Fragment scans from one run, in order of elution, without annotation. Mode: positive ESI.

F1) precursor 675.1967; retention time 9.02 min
m/z|интенсивность
675.1959|100
431.0780|2
421.0006|3
420.9713|2
417.0397|2
376.0795|2
375.0553|3
373.0911|5
362.0320|3
361.0257|5
360.0273|5
358.0672|9
357.0643|21
356.0707|14
355.0669|12
305.0144|3
304.0216|3
303.0242|3
302.0565|3
301.0534|10
300.0568|5
299.0634|8
287.0023|5
286.0142|5
285.0117|5
241.0933|6
240.0989|3
239.0914|5
227.0393|5
225.0659|2
225.0362|3
223.0620|8
184.0747|5
169.0422|2
168.0553|3
167.0482|3

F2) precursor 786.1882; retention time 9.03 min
m/z|интенсивность
786.1859|16
784.1834|83
783.1871|100
782.1867|50
486.2642|5
184.0736|52

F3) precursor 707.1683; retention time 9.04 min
m/z|интенсивность
707.1589|100
705.5713|4
704.4604|4
703.5164|4
504.2892|5
457.2680|5
374.0903|4
372.1121|4
357.0870|4
356.0620|5
356.0368|5
304.0068|5
301.0480|6
299.0621|9
285.9987|5
282.2875|4
226.9453|4
204.0621|4
200.9608|6
185.0680|12
184.0709|100
184.0366|13
135.0172|5
135.0006|5
125.0015|8

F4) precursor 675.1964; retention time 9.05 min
m/z|интенсивность
675.1971|100
431.0841|2
420.9924|4
375.0688|2
373.1015|2
373.0799|2
371.1057|2
361.0285|3
359.0661|2
359.0240|3
358.0619|7
357.0657|20
357.0073|2
356.0698|11
355.0676|11
355.0251|3
305.0015|2
303.0550|2
303.0202|4
302.0618|2
301.0570|11
300.0634|6
299.0604|10
288.0041|2
287.0031|6
286.0096|3
285.0064|4
241.0928|2
240.0839|2
239.0979|6
227.0395|2
225.0455|5
223.0655|5
184.0734|3
168.0580|2
167.0541|5

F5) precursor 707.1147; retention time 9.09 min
m/z|интенсивность
375.0758|5
361.0287|4
360.0268|5
356.0763|7
355.0595|4
305.0085|5
264.2649|7
225.0442|4
224.0638|5
200.9534|7
200.9259|5
185.0767|7
184.0746|100
134.9995|4
124.9982|4

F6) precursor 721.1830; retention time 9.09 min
m/z|интенсивность
721.1839|100
432.0855|2
431.0825|2
430.0859|2
429.0880|2
429.0403|1
375.0766|2
374.0683|1
373.0963|3
372.0983|2
371.0975|1
363.0175|1
362.0069|1
361.0192|5
360.0289|4
359.0305|5
358.0629|4
357.0687|7
356.0670|6
355.0680|6
303.0180|1
302.0595|1
301.0599|4
300.0600|3
299.0593|6
287.0067|2
286.0092|1
285.0069|3
240.0861|1
239.0803|3
238.0786|4
237.0798|10
225.0556|2
223.0637|4
184.0744|1
167.0572|1

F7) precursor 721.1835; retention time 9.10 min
m/z|интенсивность
721.1835|100
431.0872|4
429.0926|2
375.0746|3
374.0875|2
373.0886|2
363.0186|1
362.0266|3
361.0264|7
360.0253|6
359.0744|1
359.0247|7
358.0670|2
357.0653|7
356.0690|7
355.0672|7
305.0191|2
303.0184|2
301.0569|7
300.0549|5
299.0607|7
297.0905|1
287.0059|3
286.0118|2
285.0062|5
240.0785|2
239.0749|8
238.0753|4
237.0757|10
227.0426|2
226.0447|2
225.0421|3
223.0618|3
184.0721|2
168.0551|1
167.0501|2

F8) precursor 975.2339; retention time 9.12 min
m/z|интенсивность
975.2329|100
917.1614|2
916.1901|2
908.5341|1
810.6245|2
809.5142|2
808.5115|2
808.3738|2
806.4738|3
783.2058|2
781.2188|2
722.1838|1
653.5755|1
619.3845|1
489.0643|2
432.0709|1
431.0766|2
429.0634|2
418.0159|2
417.0343|2
416.0336|2
415.0378|4
372.0800|2
371.1029|1
359.0390|2
358.0446|2
357.0671|2
357.0325|2
356.0587|1
355.0678|5
308.0473|2
301.0536|2
300.0440|2
224.0563|2
223.0500|2
167.0693|2

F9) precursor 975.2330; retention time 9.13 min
m/z|интенсивность
975.2344|100
973.5424|1
973.2330|1
916.5359|1
916.1700|1
810.5610|1
808.5126|1
507.0770|1
505.0624|1
492.9164|2
491.0708|1
474.7534|1
466.1941|1
431.0716|1
430.0883|1
420.9879|1
420.0048|1
418.9955|2
415.0252|2
380.8260|1
373.0768|1
371.0966|1
360.9940|2
360.0385|2
359.0266|2
358.0391|1
357.0674|1
357.0399|1
356.0736|2
356.0493|2
301.0568|1
299.0684|1
264.2701|2
223.0547|1
167.0549|2
119.0833|1

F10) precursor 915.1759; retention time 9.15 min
m/z|интенсивность
915.1724|100
912.6768|1
780.6196|1
565.0381|1
495.0101|1
491.0597|1
491.0253|1
490.0561|1
489.0577|1
476.9995|1
475.9682|1
429.0828|1
419.9845|1
418.9944|2
418.9322|1
417.0286|1
361.0249|1
360.0204|1
359.2206|1
359.0227|1
357.0753|1
356.0721|1
355.0685|2
355.0189|1
344.9718|1
301.0574|1
300.0447|1
299.0578|1
299.0174|1
298.9786|1
253.1105|1
225.0609|1
223.0624|1
217.0721|1
168.0626|1
149.0237|1

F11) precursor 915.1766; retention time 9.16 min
m/z|интенсивность
915.1779|100
493.0439|1
491.0554|2
490.0638|1
476.0039|1
420.9866|2
419.9112|1
418.9993|1
416.0312|1
401.9570|2
361.0246|1
360.0145|1
359.0302|1
357.0667|1
345.9699|1
299.0638|2
290.9318|1
275.2047|1
251.1114|1
239.1005|1
167.0559|2

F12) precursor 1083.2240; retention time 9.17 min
m/z|интенсивность
1083.2227|95
1081.2252|100
239.0958|4

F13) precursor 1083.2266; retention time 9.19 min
m/z|интенсивность
1083.2261|95
1081.2229|100

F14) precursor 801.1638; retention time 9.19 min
m/z|интенсивность
610.9949|8
563.0865|9
535.9797|8
534.9745|20
494.0113|11
493.0116|13
476.9987|12
476.0057|12
475.0003|18
429.0918|12
420.9697|8
419.9850|10
418.9916|26
415.0414|9
400.9857|8
374.0836|10
360.0295|19
359.0218|59
357.0659|25
356.0688|15
355.0689|48
344.9837|16
303.0170|20
301.0476|8
300.0625|23
299.0613|83
285.0067|18
240.0943|23
239.0947|82
226.0448|9
225.0439|40
223.0643|14
221.0816|13
184.0754|58
168.0571|8
167.0558|100

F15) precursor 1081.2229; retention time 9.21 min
m/z|интенсивность
1081.2227|100
675.1085|1
581.1490|1
563.0729|1
491.0656|1
489.0471|2
488.9565|1
476.0042|1
474.9689|1
431.0776|1
429.0919|2
422.0017|1
420.9975|1
420.9412|1
418.9958|1
417.0408|1
417.0131|1
416.0339|3
415.0414|2
415.0108|1
371.1089|2
359.0330|3
358.0439|1
357.0570|2
356.0655|2
355.0662|3
300.0645|1
299.0566|3
297.0761|1
285.9986|1
285.0074|2
239.0907|2
225.0471|1
223.0683|2
167.0562|1
149.0466|1

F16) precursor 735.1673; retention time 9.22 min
m/z|интенсивность
735.1635|100
733.4604|1
695.1124|1
694.1068|1
693.1435|1
693.0923|1
675.1000|1
553.0291|1
549.2548|1
434.0474|1
429.3102|1
377.3264|1
359.0460|1
358.0437|1
357.0713|1
356.0649|1
345.9789|1
344.9867|1
313.2753|1
300.8889|1
300.0603|1
299.0633|1
252.8772|3
239.0970|1
227.0418|1
224.0625|1
223.0599|2
185.0717|1
184.8820|1
184.0749|5
184.0580|3
178.8963|2
167.0545|1
158.9587|1
124.9972|1
99.0758|1

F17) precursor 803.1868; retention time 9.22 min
m/z|интенсивность
803.1904|100
718.1638|2
552.9680|1
541.1289|2
536.9847|1
531.2462|1
476.9856|1
475.9854|2
474.9937|2
474.9634|1
429.0999|1
420.9877|1
420.0009|1
418.9898|4
373.0711|1
359.0328|2
356.0646|1
355.0700|3
355.0305|2
304.0113|2
300.0659|2
299.0598|9
286.0181|1
285.0119|3
252.8768|1
239.0948|4
225.0429|4
223.0666|3
217.0661|1
184.0740|5
169.0574|2
168.0533|2
167.0586|7
162.9005|2
158.9655|2
147.0679|2

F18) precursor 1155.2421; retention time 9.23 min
m/z|интенсивность
1155.2432|100
856.2045|3
855.2064|6
601.2897|2
563.0383|2
542.1324|4
529.0718|3
491.0172|3
490.0506|4
489.0457|5
476.9923|3
467.0927|3
445.0765|5
433.0621|5
430.0695|5
429.0923|6
419.0078|4
417.0209|3
415.0391|5
373.0978|4
372.1055|5
371.0974|5
361.0173|3
359.0233|3
357.0590|5
356.0489|3
355.0630|12
299.0536|4
299.0233|4
285.0340|3
252.8846|2
240.1024|5
239.1015|6
225.0236|3
223.0635|4
101.0738|3

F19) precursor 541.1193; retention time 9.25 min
m/z|интенсивность
541.1192|100
520.4229|1
301.0586|1
300.0609|1
299.0555|1
167.0565|1

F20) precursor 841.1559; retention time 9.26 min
m/z|интенсивность
841.1561|100
839.1568|1
838.5826|1
825.0895|1
823.1400|1
640.0090|1
477.0044|1
476.9457|1
476.0219|1
429.0592|1
420.9933|1
419.9943|1
416.0320|1
415.0261|2
374.0846|1
363.0264|1
361.0293|1
359.0334|1
357.0691|1
356.0576|1
355.0580|1
302.0481|1
301.0594|1
299.0515|1
287.0195|1
244.0393|1
239.0704|1
184.0802|1
168.0498|1
167.0583|1
167.0139|1

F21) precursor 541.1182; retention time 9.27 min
m/z|интенсивность
541.1188|100
301.0614|1
300.0597|1
299.0599|1
167.0527|1

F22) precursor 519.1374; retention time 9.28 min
m/z|интенсивность
359.0311|8
345.9750|4
344.9759|17
301.0571|8
300.0612|27
300.0230|5
299.0618|100
284.0288|7
283.0304|10
281.0504|10
239.0963|15
225.0412|12
168.0524|7
167.0564|53
149.0455|14

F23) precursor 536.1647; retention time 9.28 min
m/z|интенсивность
416.0385|4
415.0365|11
359.0271|11
344.9776|17
301.0566|12
300.0599|22
299.0599|100
283.0273|4
281.0502|14
239.0974|11
225.0411|13
223.0644|7
167.0559|37
149.0441|8

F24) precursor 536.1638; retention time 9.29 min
m/z|интенсивность
416.0391|9
415.0362|12
359.0238|11
345.9828|5
344.9716|20
326.9647|5
301.0588|18
300.0592|32
299.0607|100
283.0284|5
282.0497|4
281.0504|14
264.2630|8
239.0942|18
237.0780|5
226.0400|7
225.0409|7
223.0634|8
168.0581|7
167.0573|54
149.0461|9

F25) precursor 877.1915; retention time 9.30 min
m/z|интенсивность
617.1255|5
616.1389|7
615.1395|12
544.1212|10
543.1205|30
542.1208|48
541.1185|100
469.0974|12
468.1005|17
467.1010|43
435.0621|6
434.0717|13
433.0724|32
361.0367|6
360.0609|7
360.0227|7
359.0533|29
355.0647|6
299.0602|5
285.0285|5
285.0109|5
239.0926|10
211.0202|9
167.0544|5

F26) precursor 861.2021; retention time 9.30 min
m/z|интенсивность
861.1995|15
859.2052|84
858.2047|100
857.2072|80

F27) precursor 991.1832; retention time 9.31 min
m/z|интенсивность
991.1970|9
860.2021|5
859.2119|10
859.1584|7
858.2135|27
857.2052|50
857.0471|7
857.0124|4
856.2104|82
855.2042|100
855.0610|7
855.0196|6
543.1150|4
542.1176|8
541.1268|9
433.0652|5
359.0435|9

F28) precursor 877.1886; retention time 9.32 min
m/z|интенсивность
616.1390|7
615.1428|10
544.1117|7
543.1178|34
542.1201|47
541.1198|100
469.1004|13
468.1069|16
468.0601|5
467.0994|37
435.0701|6
434.0735|12
433.0767|30
361.0525|5
360.0467|10
359.0558|35
355.0663|7
344.9768|4
299.0582|5
285.0330|7
211.0187|6
137.0036|5

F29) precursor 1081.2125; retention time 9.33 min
m/z|интенсивность
1081.2286|100
1078.2557|4
859.2173|4
858.2018|5
858.1492|8
858.1039|6
857.2083|11
857.1720|10
856.2071|16
856.1597|6
855.1858|19
855.0544|4
616.1401|5
543.1201|9
542.1285|10
542.1038|10
541.1148|12
541.0683|8
489.0486|6
469.0860|12
468.0920|5
467.1093|9
467.0787|7
455.0691|8
455.0170|4
434.0778|6
433.0672|8
431.0800|4
430.0901|4
418.9944|5
373.0805|4
360.0473|12
359.0500|9
355.0666|5
299.0631|4
223.0571|4

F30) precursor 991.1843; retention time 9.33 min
m/z|интенсивность
989.2117|5
989.1627|6
900.0591|5
877.2125|9
860.2120|6
859.1941|15
859.1371|10
858.1917|42
858.0215|5
857.2002|65
856.2084|92
855.9981|5
855.2073|100
855.0939|14
855.0168|13
617.1409|5
562.2681|5
561.5107|5
541.1197|12
429.0647|5
264.2633|6
255.1694|5

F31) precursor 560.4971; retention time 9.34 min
m/z|интенсивность
560.4979|100
471.3275|3

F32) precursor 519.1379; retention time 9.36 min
m/z|интенсивность
486.2542|6
415.0386|6
359.0233|12
345.9832|9
344.9707|21
317.0578|5
301.0608|17
300.0609|23
299.0601|91
283.0251|9
282.2549|9
281.0475|14
265.2671|28
264.2695|100
252.2652|16
239.0962|9
227.0354|6
225.0428|24
223.0508|7
208.0109|6
207.0277|8
169.0308|7
167.0500|31
150.0492|6
149.0381|19
148.0076|11
147.0632|5
106.9778|5

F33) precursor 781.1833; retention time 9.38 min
m/z|интенсивность
781.1884|100
778.5954|5
597.4753|5
560.5004|3
544.2659|5
526.1826|3
432.7515|3
371.0997|3
359.0286|3
357.0620|4
356.0661|4
355.0632|5
355.0292|4
344.9738|4
301.0407|4
300.0560|4
299.0476|7
228.0340|4
225.0384|5
223.0546|4
184.0684|13

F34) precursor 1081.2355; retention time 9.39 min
m/z|интенсивность
1081.2247|100
1079.2615|38
1079.0946|7
1078.2321|7
858.2198|13
857.2259|12
857.1775|9
856.1931|10
855.2062|14
810.5699|8
682.7036|6
564.0706|7
544.0978|6
542.1004|6
541.1237|8
541.0917|7
529.0620|6
469.0800|6
468.1185|6
467.1028|12
456.0650|6
433.0654|7
431.0950|6
419.0001|8
417.0333|7
415.0357|7
372.1151|7
360.0320|7
359.0595|8
357.0728|9
356.0811|5
355.0933|7
226.9437|13
153.0835|6

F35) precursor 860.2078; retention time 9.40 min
m/z|интенсивность
860.2065|20
858.2089|83
857.2059|100
856.2095|49

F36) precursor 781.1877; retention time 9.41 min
m/z|интенсивность
781.1833|100
544.2653|6
359.0713|5
357.0673|7
356.0575|6
355.0294|5
330.8302|5
301.0583|6
300.0585|5
299.0615|12
285.0057|6
226.0612|6
223.0615|10
206.0136|4
184.0701|8
146.9779|6

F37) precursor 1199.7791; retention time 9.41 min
m/z|интенсивность
1199.7793|100
1197.8018|5
1197.7484|8
730.2971|4
729.2569|5
541.1127|5
219.1755|7

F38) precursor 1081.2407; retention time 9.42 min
m/z|интенсивность
1081.2413|100
1079.2419|70
1079.0841|9
900.1420|5
858.1878|5
856.2108|8
855.1917|5
855.0914|5
781.2077|6
541.1188|14
433.0811|6
433.0422|6
372.0934|10
360.0371|5
359.9936|5
357.0699|7
356.0680|6
355.0716|8
334.2356|5
300.0510|6
223.0647|10
132.0809|6

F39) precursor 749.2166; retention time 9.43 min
m/z|интенсивность
749.2158|100
432.0876|1
431.0836|4
430.0832|4
429.0861|2
375.0713|2
374.0782|2
373.0811|2
372.1035|3
371.0979|2
371.0771|1
363.0101|1
362.0213|1
361.0257|10
360.0289|7
359.0263|7
358.0617|3
357.0657|10
357.0084|2
356.0659|7
355.0678|9
303.0226|1
301.0589|4
300.0660|3
299.0620|5
287.0000|2
286.0078|2
285.0112|4
241.0918|2
239.0987|2
226.0493|2
225.0461|4
224.0635|2
223.0634|3
167.0570|2
149.0465|1

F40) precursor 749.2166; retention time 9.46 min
m/z|интенсивность
749.2181|100
432.0689|3
431.0842|6
430.0903|3
429.0845|4
375.0799|3
374.0773|2
373.0825|4
371.1046|3
363.0302|2
362.0292|4
361.0280|10
360.0299|11
359.0283|9
358.0561|3
357.0707|9
356.0622|8
355.0652|11
343.0005|2
341.0253|2
303.0076|2
302.0559|2
301.0564|4
300.0613|4
299.0588|8
286.9978|3
286.0085|3
285.0098|4
240.0963|2
239.0952|4
227.0363|2
226.0457|3
225.0449|3
224.0620|2
223.0631|6
167.0561|6

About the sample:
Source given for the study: animalia
Instrument: maXis
Preparation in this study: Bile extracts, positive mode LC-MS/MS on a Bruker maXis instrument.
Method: positive mode LC-MS/MS, maXis
Material: bile
Title: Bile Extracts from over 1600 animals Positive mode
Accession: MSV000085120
